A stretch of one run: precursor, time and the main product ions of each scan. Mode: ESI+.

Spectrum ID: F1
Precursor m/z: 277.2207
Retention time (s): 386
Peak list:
	81.077 8.11
	86.102 25.00
	93.076 16.99
	95.091 13.81
	104.112 47.19
	105.073 8.30
	107.091 11.00
	112.995 28.56
	118.927 8.30
	125.005 26.15
	131.007 30.79
	136.936 26.73
	139.034 12.07
	145.106 11.29
	149.026 19.49
	149.098 8.20
	154.947 43.33
	162.950 18.24
	166.069 7.53
	172.955 20.28
	180.963 25.49
	184.077 100.00
	190.964 11.49
	192.962 7.92
	198.969 32.81
	210.974 10.91
	216.982 12.07
	228.054 11.39
	228.981 16.41
	229.055 8.20
$$$$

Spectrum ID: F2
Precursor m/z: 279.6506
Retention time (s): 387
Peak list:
	81.077 5.41
	86.102 15.72
	93.077 3.18
	95.091 4.97
	98.990 3.55
	104.112 48.24
	105.116 3.34
	109.107 4.39
	112.995 24.50
	118.927 8.01
	125.006 24.17
	131.007 21.11
	136.935 27.34
	139.037 4.39
	148.042 3.28
	149.019 10.49
	154.946 22.35
	162.951 13.59
	166.070 4.08
	167.053 3.11
	172.958 13.70
	180.962 22.95
	181.030 4.43
	184.078 100.00
	185.078 5.18
	190.965 8.09
	192.963 6.38
	198.970 18.54
	199.977 5.62
	210.971 7.98
	216.983 21.72
	228.983 10.43
	240.105 3.64
	246.998 3.53
	254.996 3.26
	258.045 5.12
$$$$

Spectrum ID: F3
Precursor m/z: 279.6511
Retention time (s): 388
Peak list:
	81.075 8.40
	86.104 23.71
	95.091 7.30
	104.113 40.58
	105.076 3.31
	109.107 2.94
	112.997 21.69
	118.926 8.25
	125.004 19.67
	131.007 19.24
	136.937 17.48
	139.036 9.17
	147.124 3.22
	149.017 15.59
	154.947 17.40
	162.952 16.87
	165.024 3.31
	166.066 5.31
	167.026 3.68
	172.956 15.65
	180.962 28.32
	181.032 5.68
	184.078 100.00
	185.079 3.50
	190.967 9.97
	192.964 3.44
	198.972 20.80
	210.923 2.82
	210.970 8.40
	216.984 19.32
	226.020 3.19
	228.982 15.15
	240.033 3.16
	240.101 8.16
	244.030 3.13
	246.994 3.96
$$$$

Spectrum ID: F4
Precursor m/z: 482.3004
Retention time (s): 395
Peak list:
	97.107 1.48
	131.076 2.79
	149.102 3.12
	189.129 1.64
	230.117 1.88
	307.284 2.79
	308.297 100.00
	309.302 22.29
	310.302 3.19
	446.290 10.10
	446.791 4.50
	447.295 1.53
	479.278 2.35
	480.276 1.62
	482.297 33.25
$$$$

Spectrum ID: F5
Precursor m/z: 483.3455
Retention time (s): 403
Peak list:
	85.108 1.60
	89.067 1.85
	95.092 1.46
	308.297 20.03
	309.304 6.39
	481.227 1.65
	481.296 7.90
	481.327 13.55
	483.346 100.00
$$$$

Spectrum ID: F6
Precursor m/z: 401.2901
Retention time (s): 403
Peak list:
	81.076 4.14
	95.090 2.63
	105.075 5.96
	107.091 5.42
	109.106 3.85
	119.091 3.85
	121.106 5.61
	123.123 4.43
	133.107 3.91
	135.120 5.83
	147.122 5.19
	149.137 4.68
	157.104 3.17
	159.121 10.13
	161.137 6.25
	173.138 6.22
	175.150 4.30
	185.139 3.49
	187.151 2.66
	189.164 2.60
	199.152 3.78
	201.166 2.57
	213.171 3.72
	215.180 4.20
	227.182 2.53
	229.193 2.76
	241.201 3.14
	243.212 2.60
	281.236 3.14
	283.249 4.26
	311.193 2.73
	329.203 4.20
	330.209 4.10
	365.319 3.17
	384.337 3.11
	401.290 100.00
$$$$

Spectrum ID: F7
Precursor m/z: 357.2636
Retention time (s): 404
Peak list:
	163.151 7.45
	165.094 8.33
	293.179 4.80
	311.192 19.19
	329.204 9.41
	357.264 100.00
$$$$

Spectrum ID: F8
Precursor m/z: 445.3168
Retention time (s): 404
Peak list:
	81.075 2.97
	95.092 3.72
	105.075 4.21
	107.088 5.02
	109.109 3.38
	119.090 4.53
	121.105 5.28
	123.086 2.28
	123.123 3.44
	125.100 2.28
	133.106 4.24
	135.086 2.80
	145.105 5.08
	149.101 40.06
	149.139 3.32
	150.105 4.01
	151.079 7.04
	157.108 3.52
	159.121 3.64
	161.135 2.63
	165.095 34.69
	166.099 3.20
	171.123 3.75
	175.115 8.63
	189.132 29.86
	199.150 3.67
	203.145 7.74
	425.342 4.82
	442.370 2.80
	443.287 2.34
	443.370 2.48
	445.316 100.00
$$$$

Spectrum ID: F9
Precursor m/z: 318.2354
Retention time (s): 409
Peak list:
	81.076 48.79
	91.060 60.25
	93.075 75.91
	95.090 55.45
	97.108 100.00
	107.092 84.34
	109.107 50.00
	119.091 57.83
	121.106 92.21
	128.994 64.49
	133.107 56.06
	135.122 53.63
	161.136 59.65
	259.127 56.66
$$$$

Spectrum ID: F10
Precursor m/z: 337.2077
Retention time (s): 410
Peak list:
	97.109 1.90
	131.091 1.78
	146.998 2.15
	185.060 1.90
	257.108 2.03
	319.197 29.44
	320.199 4.09
	335.193 3.98
	337.209 100.00
$$$$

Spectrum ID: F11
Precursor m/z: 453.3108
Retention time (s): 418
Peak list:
	107.091 3.99
	115.041 12.90
	121.102 4.77
	137.061 13.38
	151.079 8.34
	163.155 4.04
	165.094 9.66
	317.251 7.34
	361.273 5.67
	453.311 100.00
$$$$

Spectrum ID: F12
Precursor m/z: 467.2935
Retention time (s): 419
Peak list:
	149.099 5.83
	292.300 5.22
	337.206 5.09
	437.190 8.58
	438.295 10.18
	464.307 5.69
	465.296 34.89
	467.297 100.00
$$$$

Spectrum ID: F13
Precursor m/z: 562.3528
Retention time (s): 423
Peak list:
	59.058 1.67
	89.064 1.57
	117.095 1.66
	126.031 1.36
	131.075 11.27
	132.077 1.45
	201.101 2.15
	247.157 1.36
	259.140 2.01
	349.210 2.28
	526.343 25.12
	526.844 14.31
	527.343 6.09
	562.354 100.00
$$$$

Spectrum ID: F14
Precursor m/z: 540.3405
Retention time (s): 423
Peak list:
	89.067 2.12
	103.081 1.54
	117.096 3.19
	131.076 15.62
	133.091 3.88
	135.121 2.04
	177.119 1.78
	181.087 2.72
	194.111 1.98
	201.094 2.40
	230.122 2.36
	259.142 2.93
	442.490 3.23
	451.491 1.56
	498.493 1.94
	504.330 24.94
	504.831 23.12
	505.334 4.13
	511.834 1.66
	524.118 1.54
	540.340 100.00
$$$$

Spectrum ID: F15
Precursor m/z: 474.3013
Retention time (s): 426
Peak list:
	81.076 2.00
	107.090 1.95
	121.107 2.18
	131.074 4.93
	147.121 3.13
	149.137 2.39
	165.094 7.96
	173.087 2.26
	194.110 2.31
	201.100 3.80
	205.131 3.11
	230.122 4.08
	259.144 2.39
	281.147 3.11
	290.147 1.98
	438.290 37.94
	438.796 23.00
	439.290 8.04
	474.302 100.00
$$$$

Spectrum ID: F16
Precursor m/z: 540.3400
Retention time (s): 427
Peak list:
	89.065 2.10
	117.096 3.06
	137.138 1.58
	175.135 1.77
	230.116 1.53
	303.143 1.51
	361.183 1.29
	418.073 1.32
	451.501 1.90
	477.268 1.47
	497.365 1.66
	498.503 1.37
	504.331 9.83
	504.830 6.15
	505.334 1.83
	511.336 3.25
	511.834 2.76
	512.343 2.09
	525.397 1.34
	540.342 100.00
$$$$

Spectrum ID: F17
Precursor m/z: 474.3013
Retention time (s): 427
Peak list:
	131.075 3.27
	147.124 1.80
	160.062 2.13
	161.137 2.01
	165.096 7.01
	166.100 2.37
	181.085 3.48
	201.100 3.15
	223.131 4.85
	230.123 7.39
	259.142 3.17
	281.142 2.04
	317.182 1.80
	353.200 1.94
	389.248 1.80
	438.292 40.28
	438.792 19.32
	439.291 5.73
	474.302 100.00
$$$$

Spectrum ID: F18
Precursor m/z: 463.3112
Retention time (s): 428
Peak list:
	131.075 28.30
	149.098 7.84
	151.081 100.00
	175.151 5.21
	191.110 8.65
	192.117 5.21
	327.182 10.10
	433.268 5.71
	460.337 31.13
	461.268 6.96
	461.340 10.16
$$$$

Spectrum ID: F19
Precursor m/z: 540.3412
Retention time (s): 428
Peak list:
	99.085 1.41
	103.044 3.10
	175.136 1.73
	203.074 2.01
	205.107 1.56
	279.086 1.97
	361.184 2.73
	497.357 2.54
	504.328 4.50
	504.828 4.03
	511.340 3.81
	511.834 1.41
	540.341 100.00
$$$$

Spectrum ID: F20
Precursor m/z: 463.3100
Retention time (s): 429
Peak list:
	131.076 12.39
	139.078 4.04
	151.080 100.00
	152.084 12.12
	161.136 4.50
	165.102 4.17
	175.117 4.31
	177.097 4.63
	191.110 14.44
	205.127 9.35
	451.267 3.86
	460.333 10.44
	461.335 3.68
$$$$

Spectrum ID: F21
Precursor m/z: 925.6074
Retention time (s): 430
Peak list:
	677.976 1.24
	789.988 1.90
	922.009 100.00
	923.011 26.71
	924.015 4.39
	925.607 25.34
$$$$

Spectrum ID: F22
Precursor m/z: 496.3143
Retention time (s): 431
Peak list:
	87.054 1.75
	116.078 2.73
	131.075 1.58
	155.015 2.44
	175.146 1.60
	184.078 1.81
	273.133 1.89
	313.208 1.89
	389.216 2.22
	447.256 2.67
	460.303 3.20
	460.800 3.39
	467.320 2.73
	467.823 3.02
	493.289 1.87
	496.315 100.00
$$$$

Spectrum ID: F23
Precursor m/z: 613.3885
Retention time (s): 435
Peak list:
	103.080 3.02
	109.106 1.27
	131.076 18.29
	132.079 1.29
	137.063 2.15
	147.115 1.29
	151.081 1.49
	175.136 1.40
	189.115 1.66
	230.118 1.88
	259.140 2.91
	441.333 2.88
	464.304 1.22
	577.379 21.53
	577.879 12.74
	578.375 3.25
	578.884 1.30
	610.366 1.73
	610.481 1.29
	611.490 1.40
	613.385 100.00
$$$$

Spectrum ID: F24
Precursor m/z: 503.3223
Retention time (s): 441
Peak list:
	103.079 2.68
	131.075 6.33
	132.076 1.58
	181.083 1.81
	192.051 1.67
	194.110 1.98
	201.101 1.83
	223.124 1.63
	230.121 2.25
	259.148 1.83
	389.248 1.45
	403.233 1.65
	447.298 1.87
	457.298 1.96
	461.277 2.61
	467.311 46.56
	467.814 24.34
	468.317 6.96
	468.808 1.90
	500.373 1.56
	501.339 4.55
	503.321 100.00
$$$$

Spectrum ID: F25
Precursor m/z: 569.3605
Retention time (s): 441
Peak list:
	103.047 1.37
	117.096 2.54
	131.075 1.48
	157.123 0.80
	175.138 1.30
	233.178 1.32
	313.199 1.63
	361.185 3.13
	419.227 2.04
	477.268 2.01
	533.350 2.22
	533.854 1.44
	540.355 2.77
	540.856 1.33
	567.309 0.78
	569.362 100.00
$$$$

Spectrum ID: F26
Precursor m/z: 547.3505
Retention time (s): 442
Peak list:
	79.072 1.07
	104.113 1.25
	115.081 1.03
	117.097 1.71
	131.075 1.07
	175.139 1.24
	184.078 2.65
	236.076 0.90
	255.158 1.18
	317.164 0.89
	341.308 1.19
	375.202 1.70
	389.254 0.94
	429.283 0.96
	433.243 1.96
	477.328 0.86
	487.284 3.34
	491.281 1.61
	505.328 1.26
	511.337 4.30
	511.839 2.84
	512.330 1.09
	518.346 2.89
	518.847 1.84
	519.349 0.99
	521.318 1.08
	523.333 2.73
	545.378 1.49
	547.348 100.00
$$$$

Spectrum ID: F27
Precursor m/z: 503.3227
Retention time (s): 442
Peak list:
	103.081 1.86
	131.074 7.03
	201.102 2.47
	230.119 1.75
	259.140 1.38
	327.181 1.23
	467.313 28.81
	467.813 23.68
	468.319 6.79
	500.380 1.49
	501.349 4.83
	503.322 100.00
$$$$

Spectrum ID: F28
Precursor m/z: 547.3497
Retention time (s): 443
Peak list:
	103.045 1.16
	104.115 2.60
	117.097 1.95
	131.077 1.50
	175.137 2.31
	184.078 6.49
	313.206 1.52
	371.245 1.03
	375.203 2.18
	433.239 1.99
	487.279 3.97
	488.282 0.97
	491.292 1.59
	505.321 1.49
	508.350 1.11
	511.337 3.24
	511.846 1.16
	518.347 2.87
	518.845 1.35
	523.333 1.79
	526.353 1.30
	545.366 2.02
	547.348 100.00
$$$$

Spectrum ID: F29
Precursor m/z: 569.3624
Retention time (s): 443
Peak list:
	117.095 3.10
	131.076 2.36
	165.092 2.59
	175.138 2.95
	303.139 1.47
	361.189 2.05
	477.266 1.50
	533.353 3.88
	535.309 1.61
	540.356 3.24
	569.361 100.00
$$$$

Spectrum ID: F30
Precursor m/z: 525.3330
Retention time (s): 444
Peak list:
	86.104 2.00
	104.113 18.74
	117.060 1.85
	117.097 4.33
	125.006 2.72
	184.078 81.05
	185.082 7.34
	258.114 3.08
	341.307 6.74
	354.313 2.84
	447.290 1.97
	489.327 6.65
	489.826 3.03
	496.331 4.55
	496.838 4.28
	506.364 5.18
	507.379 2.05
	525.335 100.00
$$$$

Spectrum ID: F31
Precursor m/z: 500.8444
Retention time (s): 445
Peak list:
	131.074 18.76
	230.122 8.78
	467.313 100.00
	467.815 45.02
	468.310 9.08
	498.353 14.61
	499.329 30.81
$$$$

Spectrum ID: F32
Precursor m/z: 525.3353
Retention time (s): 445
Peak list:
	86.103 2.75
	104.113 19.45
	125.004 2.34
	131.076 2.75
	184.078 61.77
	185.079 3.19
	341.309 5.42
	342.316 1.95
	353.308 2.51
	371.247 1.47
	389.218 2.64
	489.319 2.27
	489.825 2.16
	496.335 5.10
	497.341 1.38
	505.301 2.62
	506.360 2.71
	525.336 100.00
$$$$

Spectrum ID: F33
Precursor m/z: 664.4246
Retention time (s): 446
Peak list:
	103.081 4.83
	131.075 20.08
	175.133 3.07
	189.115 4.52
	346.275 4.24
	443.261 2.92
	628.414 19.62
	628.914 17.90
	629.414 8.15
	653.406 2.67
	661.391 4.89
	661.462 4.37
	664.423 100.00
$$$$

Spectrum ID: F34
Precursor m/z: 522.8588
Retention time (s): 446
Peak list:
	104.115 27.00
	117.098 10.12
	125.004 4.08
	184.078 100.00
	331.180 5.94
	341.306 8.11
	353.306 4.03
	389.216 12.08
	447.263 6.97
	496.331 7.64
	496.830 10.17
	519.668 5.01
$$$$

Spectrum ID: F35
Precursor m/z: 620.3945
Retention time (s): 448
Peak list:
	89.067 2.06
	103.083 4.50
	117.097 2.38
	131.075 15.09
	132.079 2.16
	165.093 1.58
	230.119 2.14
	233.177 1.67
	353.201 4.50
	354.199 1.77
	371.209 2.98
	403.232 1.82
	475.999 1.97
	539.996 2.03
	584.386 22.16
	584.885 17.47
	585.391 7.29
	620.396 100.00
$$$$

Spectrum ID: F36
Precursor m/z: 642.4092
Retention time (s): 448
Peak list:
	103.081 3.50
	117.099 1.67
	131.076 13.83
	141.023 1.67
	165.095 56.88
	166.097 6.47
	189.117 2.32
	199.024 7.00
	233.177 1.87
	259.144 1.71
	341.124 2.02
	369.164 1.69
	429.377 3.89
	430.385 2.08
	469.368 67.33
	470.372 14.16
	548.369 1.65
	606.397 19.15
	606.898 12.10
	607.402 4.72
	607.913 1.87
	627.398 2.54
	642.409 100.00
$$$$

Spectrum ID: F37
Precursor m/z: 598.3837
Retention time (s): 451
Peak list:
	99.086 1.03
	103.081 1.37
	109.107 1.24
	117.097 3.08
	131.076 5.21
	135.121 1.03
	157.129 1.37
	175.139 1.23
	222.139 1.08
	261.221 1.08
	279.235 1.39
	361.186 1.28
	457.336 1.38
	462.276 1.07
	562.368 8.00
	562.872 7.24
	563.371 2.27
	569.371 1.44
	598.382 100.00
$$$$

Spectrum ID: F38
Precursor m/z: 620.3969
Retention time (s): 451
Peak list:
	103.045 1.58
	103.083 2.85
	117.095 4.35
	131.075 1.78
	165.095 1.37
	175.137 6.37
	189.117 1.66
	195.005 1.20
	233.176 1.80
	331.209 1.29
	347.172 1.44
	353.200 5.28
	371.221 2.05
	405.205 1.61
	540.014 3.12
	545.374 1.63
	584.381 9.04
	584.881 5.41
	585.380 1.53
	591.392 1.64
	617.411 1.33
	618.406 1.31
	620.396 100.00
$$$$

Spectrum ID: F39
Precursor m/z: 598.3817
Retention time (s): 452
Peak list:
	103.042 1.02
	117.096 3.39
	121.110 0.71
	131.076 2.24
	157.109 1.12
	175.140 2.64
	186.129 0.79
	215.178 0.78
	233.177 1.73
	279.232 1.38
	303.143 0.79
	313.197 0.79
	361.187 0.94
	419.224 0.99
	457.339 1.60
	458.337 0.79
	462.269 1.15
	477.268 0.69
	487.327 0.69
	562.372 3.49
	562.863 2.40
	563.373 1.53
	569.379 1.38
	569.880 2.02
	593.355 0.75
	598.382 100.00
$$$$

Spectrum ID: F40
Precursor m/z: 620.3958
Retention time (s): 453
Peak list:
	87.049 1.18
	103.043 1.73
	108.091 1.36
	115.082 1.11
	117.096 4.28
	121.105 0.97
	131.076 2.60
	157.108 1.45
	157.127 1.47
	165.096 3.30
	175.137 3.26
	195.004 1.00
	233.176 1.28
	322.277 1.04
	331.209 0.88
	347.167 1.02
	353.201 2.33
	371.211 1.78
	371.253 0.93
	389.250 1.34
	405.211 1.22
	463.249 0.93
	476.005 0.99
	477.999 1.07
	539.993 1.41
	579.340 1.88
	584.386 2.28
	584.886 2.09
	585.377 1.51
	591.397 2.52
	591.897 1.89
	620.396 100.00
$$$$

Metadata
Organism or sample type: Mus musculus
MS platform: impact
Treatment: uninfected control
Material: feces
Infection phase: post
Latitude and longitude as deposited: 32.84 N, 117.26 W
Health: healthy
Extract: 50% methanol
Time: day 24 post-infection
Method: LC-MS C18 positive ESI, maXis Impact
Accession: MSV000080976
